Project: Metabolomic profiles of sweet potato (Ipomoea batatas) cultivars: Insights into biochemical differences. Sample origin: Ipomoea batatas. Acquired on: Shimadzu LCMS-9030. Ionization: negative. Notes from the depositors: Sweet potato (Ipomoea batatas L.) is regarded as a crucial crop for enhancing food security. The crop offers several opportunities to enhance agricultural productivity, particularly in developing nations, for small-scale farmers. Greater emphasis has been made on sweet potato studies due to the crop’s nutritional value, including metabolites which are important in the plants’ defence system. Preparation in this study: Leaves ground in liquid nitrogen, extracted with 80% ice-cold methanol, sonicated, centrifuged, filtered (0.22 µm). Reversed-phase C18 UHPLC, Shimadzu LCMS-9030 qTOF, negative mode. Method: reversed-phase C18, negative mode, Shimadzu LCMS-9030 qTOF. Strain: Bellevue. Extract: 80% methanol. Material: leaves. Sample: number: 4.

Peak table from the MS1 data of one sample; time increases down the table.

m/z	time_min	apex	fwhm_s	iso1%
807.493	6.22	2.3e3	6	40
722.907	6.22	2.0e3	1	62
723.833	6.22	1.6e3	5	-
716.345	6.22	1.4e3	14	-
723.793	6.22	2.7e3	2	35
722.718	6.22	2.4e3	6	-
791.303	6.22	2.1e3	17	46
722.623	6.22	2.9e3	5	-
739.361	6.22	2.7e3	7	-
723.612	6.22	1.9e3	14	42
724.986	6.22	1.0e3	5	-
722.031	6.23	3.4e3	3	-
721.968	6.23	3.3e3	5	-
723.655	6.23	2.6e3	6	-
724.131	6.23	1.4e3	3	-
780.329	6.23	1.2e3	17	-
774.287	6.23	1.1e3	15	-
461.152	6.23	1.1e3	6	-
721.933	6.23	3.0e3	7	-
722.814	6.23	2.2e3	6	-
787.351	6.23	1.6e3	16	-
793.450	6.23	1.2e3	1	-
775.346	6.23	1.1e3	15	-
743.347	6.24	1.9e3	15	-
807.455	6.24	1.5e3	8	-
858.346	6.24	1.4e3	17	-
725.497	6.24	8.6e2	4	-
721.899	6.24	2.3e3	5	-
789.500	6.24	1.5e3	6	-
723.943	6.24	1.2e3	2	136
807.975	6.24	8.3e2	1	-
721.866	6.25	2.7e3	3	-
724.327	6.25	1.7e3	4	-
676.205	6.25	1.1e3	2	127
723.743	6.25	2.9e3	3	66
723.699	6.25	2.6e3	5	-
723.572	6.25	2.2e3	6	-
675.492	6.25	1.7e3	5	-
724.487	6.25	1.5e3	5	-
723.541	6.25	3.1e3	5	42
983.560	6.25	9.8e2	2	-
677.072	6.25	9.0e2	2	-
781.324	6.26	1.6e3	17	39
841.326	6.26	1.3e3	18	-
716.308	6.26	1.0e3	2	-
461.233	6.26	8.8e2	5	-
725.033	6.26	8.7e2	7	106
983.567	6.26	1.0e3	5	-
724.293	6.26	2.1e3	6	-
724.165	6.26	1.6e3	5	-
808.512	6.26	9.0e2	1	-
675.232	6.27	1.9e3	1	-
721.278	6.27	1.5e3	5	-
758.347	6.27	1.2e3	17	-
721.743	6.27	1.6e3	3	-
675.512	6.28	2.3e3	2	-
790.176	6.28	1.7e3	5	-
675.528	6.28	2.6e3	2	-
724.699	6.28	1.2e3	2	-
779.326	6.29	3.0e3	17	-
724.254	6.29	2.0e3	2	-
721.676	6.29	1.6e3	2	-
721.231	6.29	1.4e3	2	-
753.220	6.29	9.1e2	6	-
683.274	6.29	8.3e2	7	-
723.136	6.29	2.4e3	3	-
789.174	6.29	1.9e3	5	-
808.487	6.29	1.5e3	2	-
791.175	6.29	1.1e3	5	-
703.228	6.29	2.4e3	5	56
516.124	6.29	9.3e2	4	-
713.505	6.30	1.1e3	5	-
295.228	6.30	1.6e3	3	-
808.432	6.30	1.1e3	6	-
547.270	6.30	8.1e2	4	-
721.638	6.30	1.1e3	3	-
545.298	6.30	9.6e2	4	-
783.314	6.30	8.1e2	3	-
807.494	6.31	1.9e3	3	-
789.494	6.31	9.0e2	2	-
351.218	6.31	8.9e2	3	-
722.241	6.32	2.9e3	6	-
722.500	6.32	2.7e3	14	-
809.466	6.32	1.3e3	1	-
793.430	6.32	1.1e3	9	-
711.480	6.32	1.9e3	2	-
789.518	6.32	1.1e3	2	-
723.764	6.32	9.0e2	2	-
675.511	6.33	3.0e3	1	-
807.476	6.33	2.6e3	3	-
808.470	6.33	2.3e3	2	-
744.350	6.33	8.3e2	14	-
726.375	6.33	8.1e2	4	-
724.323	6.34	2.4e3	2	-
675.494	6.34	1.7e3	1	-
724.521	6.34	1.7e3	3	-
722.655	6.34	2.8e3	8	-
722.780	6.34	2.3e3	8	-
713.481	6.34	1.8e3	2	-
811.323	6.34	1.6e3	7	-
721.873	6.34	1.5e3	4	-
740.363	6.34	9.6e2	6	-
722.213	6.34	3.4e3	5	-
721.967	6.34	3.3e3	6	-
722.967	6.34	2.9e3	7	-
723.033	6.34	2.5e3	4	-
724.243	6.34	2.1e3	3	-
722.841	6.34	2.0e3	8	-
398.139	6.34	1.7e3	6	-
724.907	6.34	1.1e3	7	-
724.770	6.34	8.8e2	7	-
443.141	6.35	3.4e3	6	-
715.342	6.35	3.3e3	15	-
757.343	6.35	3.3e3	16	-
722.126	6.35	3.3e3	4	-
722.685	6.35	3.1e3	5	-
711.501	6.35	2.8e3	2	63
722.093	6.35	2.8e3	5	-
722.934	6.35	1.8e3	5	-
725.497	6.35	1.4e3	4	-
677.129	6.35	9.2e2	3	-
721.211	6.35	9.1e2	1	-
861.285	6.35	9.1e2	17	-
725.034	6.35	1.1e3	6	-
715.298	6.35	1.0e3	9	-
766.396	6.35	1.0e3	14	-
847.314	6.35	8.1e2	5	-
857.343	6.36	2.6e3	17	-
808.453	6.36	2.3e3	2	-
675.262	6.36	1.5e3	3	-
724.002	6.36	1.1e3	8	-
724.577	6.36	8.7e2	4	-
722.032	6.36	3.3e3	4	-
722.272	6.36	3.1e3	5	-
721.647	6.36	3.1e3	5	85
723.832	6.36	1.6e3	6	-
397.047	6.36	1.4e3	4	-
724.867	6.36	1.0e3	6	-
722.622	6.36	2.8e3	5	-
721.834	6.36	1.9e3	6	-
724.835	6.36	1.9e3	1	-
724.037	6.36	1.2e3	4	-
724.456	6.36	1.1e3	5	-
675.644	6.36	1.1e3	2	-
675.195	6.36	8.9e2	2	-
725.458	6.36	8.5e2	4	-
806.324	6.37	2.4e3	15	-
711.517	6.37	2.3e3	5	-
724.133	6.37	1.8e3	4	-
713.490	6.37	1.7e3	4	-
702.288	6.37	1.0e3	8	-
808.468	6.37	2.8e3	2	-
723.480	6.37	2.1e3	5	-
721.799	6.37	3.1e3	7	85
723.066	6.37	2.8e3	8	42
722.905	6.37	1.4e3	4	-
723.871	6.37	1.4e3	7	-
721.770	6.37	1.1e3	15	-
724.734	6.37	1.1e3	2	45
723.257	6.38	2.2e3	3	67
724.294	6.38	1.9e3	5	-
721.233	6.38	1.7e3	3	-
789.512	6.38	1.2e3	1	-
675.292	6.38	1.1e3	3	67
721.869	6.38	2.3e3	2	-
445.260	6.38	8.2e2	7	-
808.450	6.39	1.5e3	2	-
712.497	6.39	1.5e3	1	-
789.495	6.39	1.1e3	4	-
675.602	6.39	9.8e2	2	-
721.253	6.39	9.0e2	3	-
808.486	6.39	1.9e3	4	-
778.289	6.39	1.5e3	17	-
671.273	6.39	8.5e2	8	-
676.487	6.40	1.5e3	2	-
675.208	6.40	1.1e3	2	-
721.289	6.40	1.0e3	2	-
721.742	6.40	1.8e3	3	-
805.171	6.40	1.3e3	5	71
724.544	6.40	1.1e3	1	-
721.677	6.41	1.4e3	1	-
675.548	6.41	1.0e3	1	-
758.284	6.41	8.4e2	15	-
711.485	6.41	2.9e3	1	-
701.284	6.41	2.1e3	9	-
833.165	6.41	1.1e3	4	56
596.278	6.42	8.2e2	4	-
563.254	6.43	2.1e3	13	-
676.532	6.43	8.3e2	2	-
722.672	6.44	2.3e3	1	-
817.190	6.44	9.2e2	4	-
675.528	6.44	1.3e3	1	-
722.642	6.44	1.3e3	1	-
801.226	6.44	8.2e2	6	-
529.293	6.45	1.5e3	6	-
722.805	6.45	1.4e3	1	-
405.277	6.45	1.8e3	6	-
627.213	6.45	1.1e3	4	-
559.428	6.45	1.0e3	1	-
823.186	6.45	8.3e2	5	-
